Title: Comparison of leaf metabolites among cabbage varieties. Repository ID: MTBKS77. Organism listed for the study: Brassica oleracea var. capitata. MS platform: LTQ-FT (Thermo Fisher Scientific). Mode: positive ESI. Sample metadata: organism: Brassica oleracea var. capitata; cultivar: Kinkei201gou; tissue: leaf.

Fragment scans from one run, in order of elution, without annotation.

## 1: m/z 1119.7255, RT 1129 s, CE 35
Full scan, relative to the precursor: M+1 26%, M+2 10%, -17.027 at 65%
{545.809 <0.16> 682.971 <0.36> 810.440 <1.00> 863.511 <0.72> 1055.470 <0.09>}

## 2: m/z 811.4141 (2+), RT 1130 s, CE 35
{308.169 <0.03> 538.420 <0.02> 665.777 <0.03> 666.581 <0.06> 680.212 <0.61> 681.463 <0.03> 722.780 <0.12> 723.510 <0.03> 727.918 <0.04> 728.693 <0.02> 736.650 <1.00> 737.469 <0.28> 788.169 <0.24> 788.972 <0.05> 793.251 <0.08> 794.154 <0.06> 801.814 <0.05> 994.469 <0.04> 995.519 <0.03> 1065.438 <0.06> 1066.465 <0.07> 1164.563 <0.14> 1165.617 <0.14> 1166.670 <0.04> 1221.600 <0.05> 1222.569 <0.06>}

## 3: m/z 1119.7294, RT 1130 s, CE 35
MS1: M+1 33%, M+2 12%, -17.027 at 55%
{486.492 <0.20> 701.620 <0.74> 763.194 <0.74> 768.387 <0.60> 875.788 <0.33> 932.016 <1.00>}

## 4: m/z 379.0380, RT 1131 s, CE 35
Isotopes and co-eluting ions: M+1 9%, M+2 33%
{310.001 <0.31> 310.951 <1.00>}

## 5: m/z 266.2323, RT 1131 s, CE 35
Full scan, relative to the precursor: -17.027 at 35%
{166.060 <0.15> 167.096 <0.07> 174.109 <0.06> 201.989 <0.59> 202.923 <0.08> 220.243 <0.05> 223.080 <0.05> 224.932 <0.03> 230.179 <0.02> 234.214 <0.03> 238.025 <1.00> 248.198 <0.04> 249.110 <0.05> 250.262 <0.11> 251.047 <0.20>}

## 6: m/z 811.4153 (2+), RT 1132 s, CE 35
{308.356 <0.02> 665.780 <0.07> 666.543 <0.09> 680.090 <0.48> 680.975 <0.11> 722.640 <0.12> 723.518 <0.03> 727.964 <0.06> 736.575 <1.00> 737.467 <0.19> 787.789 <0.06> 788.491 <0.15> 793.179 <0.07> 794.186 <0.05> 801.755 <0.07> 994.436 <0.03> 1065.456 <0.08> 1066.429 <0.04> 1164.549 <0.19> 1165.570 <0.11> 1166.606 <0.03> 1221.579 <0.07> 1222.625 <0.04>}

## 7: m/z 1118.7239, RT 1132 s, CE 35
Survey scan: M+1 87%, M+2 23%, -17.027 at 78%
{802.522 <0.35> 1020.948 <0.16> 1043.679 <1.00> 1100.463 <0.24>}

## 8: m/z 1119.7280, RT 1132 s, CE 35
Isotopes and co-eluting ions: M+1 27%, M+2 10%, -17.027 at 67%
{754.403 <0.52> 817.538 <0.29> 1031.463 <1.00> 1101.095 <0.83>}

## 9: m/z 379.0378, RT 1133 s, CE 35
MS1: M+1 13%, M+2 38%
{310.082 <0.33> 310.999 <1.00>}

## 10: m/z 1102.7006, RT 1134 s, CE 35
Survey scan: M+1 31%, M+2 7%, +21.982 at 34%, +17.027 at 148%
{339.193 <0.06> 340.273 <0.03> 388.268 <0.03> 391.233 <0.04> 392.481 <0.02> 485.225 <0.17> 486.215 <0.20> 487.285 <0.07> 504.322 <0.04> 505.399 <0.04> 514.279 <0.05> 536.206 <0.04> 607.323 <0.12> 608.405 <0.10> 632.196 <0.03> 633.276 <0.03> 647.317 <0.29> 648.375 <0.26> 665.215 <1.00> 666.287 <0.89> 746.008 <0.04> 833.811 <0.03> 834.736 <0.03> 835.484 <0.02> 860.370 <0.07> 875.124 <0.03> 891.627 <0.05> 892.441 <0.11> 893.275 <0.06> 971.220 <0.08> 989.553 <0.07> 1043.797 <0.07> 1044.522 <0.19> 1074.050 <0.05> 1083.633 <0.14> 1084.706 <0.36>}

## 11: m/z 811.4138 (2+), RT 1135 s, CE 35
{308.269 <0.03> 666.151 <0.11> 666.994 <0.05> 680.191 <0.52> 680.951 <0.13> 722.697 <0.13> 723.491 <0.05> 727.956 <0.06> 736.710 <1.00> 737.593 <0.27> 780.317 <0.02> 788.185 <0.18> 789.020 <0.10> 793.258 <0.07> 793.885 <0.03> 794.501 <0.03> 801.714 <0.04> 802.674 <0.03> 995.500 <0.03> 1065.425 <0.06> 1066.474 <0.05> 1067.437 <0.03> 1164.579 <0.10> 1165.599 <0.16> 1166.676 <0.04> 1221.520 <0.06> 1222.615 <0.09> 1223.474 <0.02>}

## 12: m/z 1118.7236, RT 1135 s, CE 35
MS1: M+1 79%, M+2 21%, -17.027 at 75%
{810.305 <0.42> 907.754 <0.84> 909.296 <0.65> 1006.921 <0.54> 1074.510 <0.42> 1100.813 <1.00>}

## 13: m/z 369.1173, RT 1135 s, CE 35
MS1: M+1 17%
{145.117 <0.05> 175.068 <0.04> 177.054 <0.65> 207.171 <1.00> 291.137 <0.02> 351.128 <0.31>}

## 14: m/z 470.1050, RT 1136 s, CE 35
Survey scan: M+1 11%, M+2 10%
{162.097 <0.26> 323.976 <1.00>}

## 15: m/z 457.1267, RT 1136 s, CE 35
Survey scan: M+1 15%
{277.057 <0.04> 295.069 <1.00> 319.152 <0.06> 337.180 <0.12> 361.095 <0.13> 373.003 <0.08> 385.063 <0.04> 403.150 <0.21> 421.148 <0.07> 439.044 <0.58>}

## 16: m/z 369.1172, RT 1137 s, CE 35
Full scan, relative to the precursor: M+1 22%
{145.128 <0.06> 174.958 <0.03> 177.081 <1.00> 207.095 <0.64> 351.088 <0.16>}

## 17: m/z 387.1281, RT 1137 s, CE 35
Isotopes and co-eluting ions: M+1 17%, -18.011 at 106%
{207.202 <0.03> 369.055 <1.00>}

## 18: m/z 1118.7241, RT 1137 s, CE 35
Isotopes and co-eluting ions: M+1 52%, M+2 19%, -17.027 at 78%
{584.459 <0.24> 750.274 <0.16> 816.350 <0.39> 908.391 <1.00> 1045.537 <0.40> 1100.022 <0.40>}

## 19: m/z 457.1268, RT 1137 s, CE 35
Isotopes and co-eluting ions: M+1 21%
{250.183 <0.03> 277.152 <0.05> 295.059 <1.00> 319.068 <0.06> 336.969 <0.09> 361.110 <0.13> 373.043 <0.05> 385.144 <0.03> 403.023 <0.16> 421.043 <0.09> 438.951 <0.53>}

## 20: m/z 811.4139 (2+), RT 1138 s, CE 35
{308.249 <0.03> 666.103 <0.14> 666.902 <0.03> 679.819 <0.21> 680.452 <0.29> 681.504 <0.02> 722.646 <0.09> 723.516 <0.03> 728.128 <0.04> 736.564 <1.00> 737.488 <0.16> 788.144 <0.20> 789.119 <0.03> 793.296 <0.06> 794.112 <0.05> 801.661 <0.05> 994.438 <0.02> 995.577 <0.03> 1065.419 <0.06> 1066.430 <0.04> 1164.524 <0.16> 1165.549 <0.11> 1166.604 <0.03> 1221.565 <0.07> 1222.659 <0.04>}

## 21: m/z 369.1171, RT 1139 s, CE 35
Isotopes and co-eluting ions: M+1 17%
{175.140 <0.06> 177.054 <0.19> 207.186 <1.00> 291.172 <0.02> 351.122 <0.23>}

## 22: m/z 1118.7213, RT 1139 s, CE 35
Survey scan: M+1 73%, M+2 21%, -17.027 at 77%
{648.454 <0.81> 722.909 <1.00> 731.929 <0.13> 956.486 <0.26> 1090.998 <0.37>}

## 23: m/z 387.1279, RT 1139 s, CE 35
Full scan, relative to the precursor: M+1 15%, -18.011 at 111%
{369.080 <1.00>}

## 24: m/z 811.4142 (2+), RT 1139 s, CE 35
{308.163 <0.03> 666.102 <0.13> 667.008 <0.03> 680.093 <0.46> 680.998 <0.10> 722.693 <0.11> 723.549 <0.03> 727.872 <0.03> 736.616 <1.00> 737.584 <0.16> 787.891 <0.09> 788.638 <0.11> 793.131 <0.06> 794.078 <0.06> 802.080 <0.04> 994.459 <0.04> 995.552 <0.02> 1065.534 <0.07> 1066.574 <0.04> 1164.533 <0.16> 1165.564 <0.10> 1166.573 <0.04> 1221.534 <0.04> 1222.575 <0.04>}

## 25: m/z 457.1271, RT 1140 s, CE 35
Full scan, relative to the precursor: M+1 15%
{277.174 <0.09> 295.070 <1.00> 319.128 <0.04> 337.166 <0.08> 361.039 <0.14> 373.030 <0.05> 385.260 <0.04> 392.950 <0.02> 403.018 <0.19> 411.180 <0.02> 420.949 <0.09> 439.012 <0.65>}

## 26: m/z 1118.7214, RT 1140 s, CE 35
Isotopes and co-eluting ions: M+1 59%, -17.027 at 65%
{810.420 <1.00> 1078.311 <0.92>}

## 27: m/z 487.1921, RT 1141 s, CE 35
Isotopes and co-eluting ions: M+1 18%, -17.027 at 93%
{262.128 <0.07> 308.093 <1.00> 469.834 <0.05>}

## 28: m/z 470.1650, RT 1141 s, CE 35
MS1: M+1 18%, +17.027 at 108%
{162.195 <0.17> 211.212 <0.03> 229.254 <0.02> 231.224 <0.03> 242.164 <0.02> 247.098 <0.05> 262.075 <0.02> 308.190 <0.54> 317.368 <0.03> 323.239 <0.10> 324.004 <1.00> 326.358 <0.05> 340.410 <0.06> 341.246 <0.02> 350.185 <0.08> 389.114 <0.03> 394.171 <0.03> 394.938 <0.02> 402.895 <0.04> 405.391 <0.04> 409.246 <0.03> 411.650 <0.02> 416.387 <0.03> 424.167 <0.03> 434.138 <0.05> 452.209 <0.26>}

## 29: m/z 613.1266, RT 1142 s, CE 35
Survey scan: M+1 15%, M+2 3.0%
{398.193 <0.05> 399.247 <0.06> 400.224 <0.05> 410.001 <1.00> 448.255 <0.05> 450.244 <0.06> 451.285 <0.06> 580.330 <0.03>}

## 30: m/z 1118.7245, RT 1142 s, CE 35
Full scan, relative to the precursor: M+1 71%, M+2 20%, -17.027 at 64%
{649.134 <0.46> 1089.621 <0.11> 1091.963 <1.00>}

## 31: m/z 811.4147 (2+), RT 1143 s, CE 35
{666.147 <0.11> 680.140 <0.50> 681.032 <0.06> 722.662 <0.12> 723.528 <0.02> 727.710 <0.05> 736.637 <1.00> 737.473 <0.19> 788.079 <0.17> 788.975 <0.04> 792.875 <0.03> 793.674 <0.06> 801.800 <0.04> 994.509 <0.03> 1065.479 <0.07> 1066.542 <0.04> 1164.550 <0.14> 1165.596 <0.10> 1166.657 <0.03> 1221.540 <0.06> 1222.595 <0.04>}

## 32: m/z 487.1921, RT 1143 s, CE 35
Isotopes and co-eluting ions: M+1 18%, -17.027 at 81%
{262.058 <0.08> 308.033 <1.00> 469.859 <0.04>}

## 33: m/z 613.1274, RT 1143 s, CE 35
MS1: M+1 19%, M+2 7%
{195.171 <0.02> 367.294 <0.03> 397.341 <0.03> 398.254 <0.08> 399.287 <0.14> 400.246 <0.12> 401.382 <0.02> 410.025 <1.00> 438.047 <0.02> 439.302 <0.02> 448.225 <0.10> 449.269 <0.05> 450.203 <0.12> 451.201 <0.14> 548.899 <0.03> 569.045 <0.03> 580.310 <0.06> 594.159 <0.02> 595.342 <0.04>}

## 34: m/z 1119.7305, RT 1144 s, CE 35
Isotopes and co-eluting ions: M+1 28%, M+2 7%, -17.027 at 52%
{524.340 <1.00> 957.140 <0.38> 1055.774 <0.65> 1061.497 <0.21>}

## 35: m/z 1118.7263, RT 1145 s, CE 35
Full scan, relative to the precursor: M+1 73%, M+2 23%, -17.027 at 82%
{663.358 <0.13> 847.968 <0.37> 1021.366 <1.00> 1092.038 <0.10>}

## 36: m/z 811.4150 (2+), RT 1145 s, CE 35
{308.339 <0.03> 456.098 <0.02> 666.086 <0.15> 680.146 <0.43> 680.993 <0.09> 722.629 <0.14> 723.453 <0.03> 727.804 <0.03> 736.611 <1.00> 737.551 <0.17> 788.150 <0.18> 789.136 <0.04> 793.254 <0.06> 794.099 <0.05> 801.805 <0.04> 994.480 <0.04> 1065.583 <0.06> 1066.526 <0.04> 1164.570 <0.14> 1165.634 <0.13> 1166.631 <0.03> 1221.631 <0.06> 1222.586 <0.04>}

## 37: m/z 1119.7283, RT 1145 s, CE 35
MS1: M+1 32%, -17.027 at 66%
{872.412 <0.11> 946.961 <0.23> 1075.635 <0.22> 1088.433 <1.00> 1090.539 <0.32> 1091.885 <0.23>}

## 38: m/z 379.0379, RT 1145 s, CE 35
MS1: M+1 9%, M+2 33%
{310.010 <0.30> 310.992 <1.00>}

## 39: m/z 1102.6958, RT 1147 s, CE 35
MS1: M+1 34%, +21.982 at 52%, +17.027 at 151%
{339.224 <0.06> 372.202 <0.04> 391.284 <0.03> 485.258 <0.34> 486.250 <0.23> 487.308 <0.03> 504.288 <0.05> 515.408 <0.02> 537.377 <0.02> 598.372 <0.04> 607.225 <0.11> 608.343 <0.09> 620.576 <0.03> 632.250 <0.04> 647.310 <0.42> 648.413 <0.24> 665.248 <1.00> 666.278 <0.81> 712.563 <0.03> 745.305 <0.03> 746.253 <0.05> 834.400 <0.04> 873.640 <0.03> 874.742 <0.03> 875.486 <0.04> 891.362 <0.06> 892.363 <0.17> 893.469 <0.08> 970.590 <0.06> 971.454 <0.04> 989.657 <0.05> 1043.385 <0.11> 1044.372 <0.18> 1074.521 <0.04> 1083.674 <0.23> 1084.669 <0.38>}

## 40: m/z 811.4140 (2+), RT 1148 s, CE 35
{308.160 <0.03> 439.252 <0.02> 538.303 <0.03> 666.213 <0.16> 666.967 <0.02> 679.827 <0.35> 680.492 <0.47> 722.660 <0.17> 723.479 <0.02> 727.782 <0.08> 736.328 <0.77> 737.033 <1.00> 788.170 <0.27> 789.034 <0.04> 793.115 <0.09> 793.962 <0.06> 801.480 <0.03> 802.241 <0.04> 994.468 <0.04> 995.402 <0.04> 1065.486 <0.11> 1066.522 <0.06> 1164.544 <0.22> 1165.622 <0.19> 1166.667 <0.05> 1221.567 <0.07> 1222.553 <0.08> 1223.653 <0.02>}
